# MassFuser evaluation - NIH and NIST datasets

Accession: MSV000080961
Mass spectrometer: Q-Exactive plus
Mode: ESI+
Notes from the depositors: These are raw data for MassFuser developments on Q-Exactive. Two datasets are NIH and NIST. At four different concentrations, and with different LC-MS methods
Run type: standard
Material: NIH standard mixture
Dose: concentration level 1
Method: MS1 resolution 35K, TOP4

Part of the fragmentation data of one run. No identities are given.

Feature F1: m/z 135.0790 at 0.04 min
(93.0449,1000) / (94.0527,977) /
(135.0793,668) / (84.0320,95) /
(83.0242,29) / (95.0558,26) /
(95.0605,26) / (68.0372,22) /
(56.0374,15) / (81.0449,11) /
(67.0420,10)

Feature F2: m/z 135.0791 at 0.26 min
(93.0448,1000) / (94.0526,924) /
(135.0792,651) / (84.0319,97) /
(95.0606,29) / (83.0242,26) /
(95.0557,24) / (68.0372,20) /
(56.0374,15) / (81.0448,10)

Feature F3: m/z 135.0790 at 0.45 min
(93.0448,1000) / (94.0527,969) /
(135.0793,620) / (84.0320,92) /
(95.0606,30) / (95.0559,29) /
(83.0242,28) / (68.0372,28) /
(56.0374,16) / (67.0419,13) /
(81.0449,10)

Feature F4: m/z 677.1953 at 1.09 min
(231.0742,1000) / (307.0570,251) /
(469.1107,193) / (232.0773,47) /
(470.1150,19) / (246.0794,11)

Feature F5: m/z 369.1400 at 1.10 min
(147.0443,1000) / (190.0865,727) /
(320.0916,481) / (352.1173,317) /
(369.1415,179) / (208.0972,148) /
(177.0550,146) / (334.1089,120) /
(321.0970,51) / (119.0493,48) /
(351.1385,43) / (148.0487,33) /
(311.1335,30) / (89.0596,28) /
(176.9708,27) / (333.1757,26) /
(236.9214,26) / (338.2137,26) /
(155.8866,24) / (62.9828,21) /
(65.0568,20) / (57.0672,20)

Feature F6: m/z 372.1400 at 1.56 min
(336.1228,1000) / (188.0703,812) /
(189.0791,618) / (354.1337,612) /
(372.1443,388) / (278.1176,130) /
(321.1003,128) / (337.1259,123) /
(323.0892,108) / (275.0706,98) /
(165.0546,94) / (235.0756,75) /
(265.0881,75) / (190.0862,70) /
(149.0592,70) / (166.9739,61) /
(184.0340,60) / (163.0398,59) /
(135.0445,55) / (182.1537,51) /
(51.0281,44)

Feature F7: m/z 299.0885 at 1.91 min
(299.0886,1000) / (266.1175,922) /
(227.0321,424) / (267.1207,378) /
(101.0033,88) / (208.1129,78) /
(236.1075,54) / (219.0818,45) /
(90.9768,38) / (249.0902,37) /
(264.1038,33) / (250.0938,29) /
(189.0560,25) / (84.9595,24) /
(209.1189,21) / (60.0296,17) /
(76.1103,17)

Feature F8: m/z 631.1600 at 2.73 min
(631.1644,1000) / (323.0523,302) /
(331.1010,132) / (391.0369,98) /
(602.0551,76) / (500.0829,71) /
(354.1334,71) / (420.1247,69)

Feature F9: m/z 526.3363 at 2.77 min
(526.3375,1000) / (364.2849,180) /
(425.1405,111) / (346.2776,84) /
(128.1079,49) / (177.0546,43) /
(339.8441,28) / (274.1047,27) /
(211.8123,27) / (104.8890,24) /
(66.9786,23) / (66.9938,20)

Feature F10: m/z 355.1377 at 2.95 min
(355.1373,1000) / (189.0784,534) /
(188.0707,494) / (149.0599,297) /
(190.0830,148) / (165.0549,99) /
(206.0812,88) / (178.0863,81) /
(336.1216,78) / (163.0395,67) /
(275.0697,50) / (150.0638,48) /
(144.0806,44) / (135.0437,38) /
(337.1261,27) / (247.0760,26) /
(323.0882,25) / (177.0778,24) /
(151.0758,23) / (119.0499,19) /
(308.9001,19) / (305.0775,18) /
(322.1003,18) / (265.0870,17) /
(191.0914,16) / (294.1240,15) /
(192.1026,15) / (235.0756,14)

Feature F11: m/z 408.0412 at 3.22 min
(325.9871,1000) / (362.0099,667) /
(385.0256,321) / (324.9813,309) /
(343.9986,296) / (367.0164,267) /
(342.9909,155) / (326.9907,98) /
(217.9908,76)

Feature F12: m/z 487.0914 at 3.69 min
(219.0182,1000) / (315.0536,995) /
(441.0865,890) / (237.0286,826) /
(98.9754,373) / (128.9861,345) /
(297.0435,320) / (84.9599,265) /
(110.9756,254) / (238.9868,251) /
(343.0505,193) / (116.9861,118) /
(143.0018,111) / (146.9962,107) /
(351.0553,101) / (158.9978,95) /
(333.0656,92) / (316.0578,91) /
(201.0082,88) / (170.9974,84) /
(220.9759,81) / (487.0881,77) /
(459.0937,76) / (442.0919,73) /
(161.0124,72) / (369.0689,65) /
(393.0617,63) / (134.9974,60)

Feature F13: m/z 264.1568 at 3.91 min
(264.1571,1000) / (233.0446,742) /
(205.0499,300) / (166.0841,193) /
(175.0395,107) / (110.0578,46) /
(218.0209,36) / (69.0339,14) /
(167.0877,13) / (190.0268,12) /
(165.0310,11) / (210.0372,11) /
(121.0643,10) / (245.1173,8) /
(125.1159,8) / (175.1383,8)

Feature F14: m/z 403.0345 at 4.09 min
(375.0389,1000) / (199.0276,863) /
(181.0177,296) / (217.0388,274) /
(393.0503,258) / (363.0453,163) /
(357.0270,95) / (349.0601,91) /
(243.0166,68) / (308.8499,53) /
(356.1285,51) / (180.0721,50) /
(376.0437,48) / (351.0021,46) /
(132.1274,46) / (327.9982,46) /
(163.9967,45) / (94.1180,42) /
(335.0441,42) / (63.0001,36) /
(86.8659,36) / (50.0216,33)

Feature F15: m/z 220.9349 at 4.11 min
(90.9767,1000) / (197.0283,285) /
(188.0229,235) / (189.0910,166) /
(174.9853,158) / (198.0002,149) /
(161.0965,76) / (183.0311,53) /
(56.9652,43) / (129.0704,41) /
(144.0076,39) / (151.0386,39) /
(137.9414,38) / (162.8237,33) /
(107.0853,32) / (160.9294,28) /
(120.0266,28) / (79.0061,27)

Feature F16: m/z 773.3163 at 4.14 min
(399.1783,1000) / (397.1232,131) /
(400.1811,112) / (398.1269,91) /
(399.1352,44) / (397.1588,16)

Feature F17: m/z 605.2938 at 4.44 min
(605.2948,1000) / (323.1478,111) /
(293.1009,56) / (151.0391,55) /
(396.2326,31) / (69.0694,26) /
(54.0774,24)

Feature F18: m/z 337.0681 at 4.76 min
(337.0682,1000) / (274.2152,5)

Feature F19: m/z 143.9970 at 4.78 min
(84.9599,1000) / (79.0181,447) /
(122.0194,359) / (88.0233,238) /
(102.9703,212) / (121.9663,191) /
(70.0130,84) / (56.9653,73) /
(120.9809,71) / (120.0238,58) /
(116.9721,41) / (85.0398,41) /
(97.0078,31) / (62.9295,24) /
(81.0146,20) / (134.0127,16) /
(103.9557,16) / (116.0021,14) /
(104.0087,14) / (117.9798,12) /
(143.9970,12) / (97.0284,12) /
(59.0609,12)

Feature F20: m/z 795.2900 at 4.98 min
(409.1394,1000) / (323.0657,115) /
(410.1428,108) / (322.0595,12)

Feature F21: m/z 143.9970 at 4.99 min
(84.9599,1000) / (122.0194,357) /
(79.0181,246) / (102.9703,205) /
(121.9663,181) / (88.0233,128) /
(120.9809,79) / (120.0236,60) /
(56.9653,57) / (116.9721,53) /
(70.0130,48) / (85.0398,46) /
(97.0077,28) / (116.0021,24) /
(62.9295,24) / (134.0127,21) /
(103.9556,19) / (117.9797,17) /
(143.9969,16) / (59.0609,15) /
(104.0087,11)

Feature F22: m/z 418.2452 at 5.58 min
(324.1342,1000) / (341.1614,783) /
(296.1390,741) / (342.1649,95) /
(325.1378,80) / (297.1432,54) /
(296.1728,26) / (165.0550,21) /
(282.1237,21) / (255.0646,18) /
(84.0452,16) / (339.6594,13) /
(187.0377,13) / (361.0363,13) /
(147.0060,13) / (380.4482,13) /
(90.9771,12) / (61.0891,11) /
(73.0307,10) / (57.8881,10)

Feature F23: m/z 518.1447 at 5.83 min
(337.0707,1000) / (182.0813,232) /
(165.0547,164) / (309.0760,149) /
(136.0760,144) / (319.0592,108) /
(338.0744,101) / (294.0517,97) /
(320.0673,20) / (123.0444,17) /
(279.0665,15) / (452.8351,14) /
(73.9950,13) / (143.0327,13) /
(141.1751,12) / (140.0680,11)

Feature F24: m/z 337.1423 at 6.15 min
(337.1402,1000) / (294.0513,184) /
(289.1199,125) / (221.0446,77) /
(253.0693,72) / (309.0760,71) /
(320.0678,41) / (106.9398,37) /
(334.7198,36) / (246.1479,35) /
(224.1791,33)

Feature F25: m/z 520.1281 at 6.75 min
(393.1016,1000) / (421.0958,554) /
(497.1126,416) / (375.0916,398) /
(453.1218,284) / (365.1064,282) /
(247.0647,182) / (425.1279,119) /
(79.0216,112) / (394.1087,104) /
(403.0862,63) / (435.1140,61) /
(265.0755,58) / (498.1138,44) /
(411.1130,43) / (439.1077,43) /
(479.1001,41) / (188.1082,32) /
(377.0633,32) / (342.2503,29) /
(208.8537,29) / (89.0592,26) /
(200.1793,26) / (89.9206,23)

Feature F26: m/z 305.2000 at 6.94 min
(305.2009,1000) / (221.1077,537) /
(236.1309,119) / (222.1111,46) /
(203.1796,33) / (287.2002,30) /
(235.1230,27) / (227.1799,15) /
(201.1638,13) / (107.0856,12) /
(273.0754,11) / (237.1352,10)

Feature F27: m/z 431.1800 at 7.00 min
(391.1562,1000) / (327.1041,946) /
(390.1505,656) / (357.1152,590) /
(295.1142,540) / (339.1068,258) /
(227.0522,245) / (283.1139,240) /
(342.1290,200) / (258.0336,160) /
(281.0989,157) / (158.9644,144) /
(313.1250,138) / (90.9767,122) /
(293.0981,75) / (328.1072,70) /
(314.1313,68) / (170.1096,56) /
(245.0611,55) / (358.1180,53) /
(391.2065,50) / (296.1196,46) /
(340.1090,46) / (244.0186,41) /
(299.1096,39) / (373.1496,39) /
(165.0550,38) / (311.1099,34)

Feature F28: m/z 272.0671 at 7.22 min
(199.0392,1000) / (272.0677,587) /
(195.1383,512) / (200.0428,282) /
(253.0855,245) / (255.1590,219) /
(192.9116,130) / (84.9600,112) /
(254.0889,83) / (248.9003,77) /
(257.0448,67) / (228.0427,64) /
(171.0441,62) / (210.9223,54) /
(220.9057,41) / (174.9006,32) /
(225.0921,29) / (266.9119,23) /
(109.1015,23) / (154.9847,23) /
(229.0508,23) / (254.2484,22) /
(175.0387,21) / (149.1317,21) /
(102.9705,19) / (151.1489,18) /
(123.1169,17) / (137.8652,17)

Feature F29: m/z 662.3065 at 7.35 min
(616.3016,1000) / (617.3061,138) /
(326.1404,134) / (167.9749,69) /
(481.9246,68) / (318.3016,67) /
(266.1495,63) / (247.2717,58)

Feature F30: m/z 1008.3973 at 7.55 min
(479.1582,1000) / (388.1037,377) /
(480.1614,101) / (249.0632,97) /
(552.2302,80) / (389.1075,41) /
(387.0954,17) / (188.0320,11)
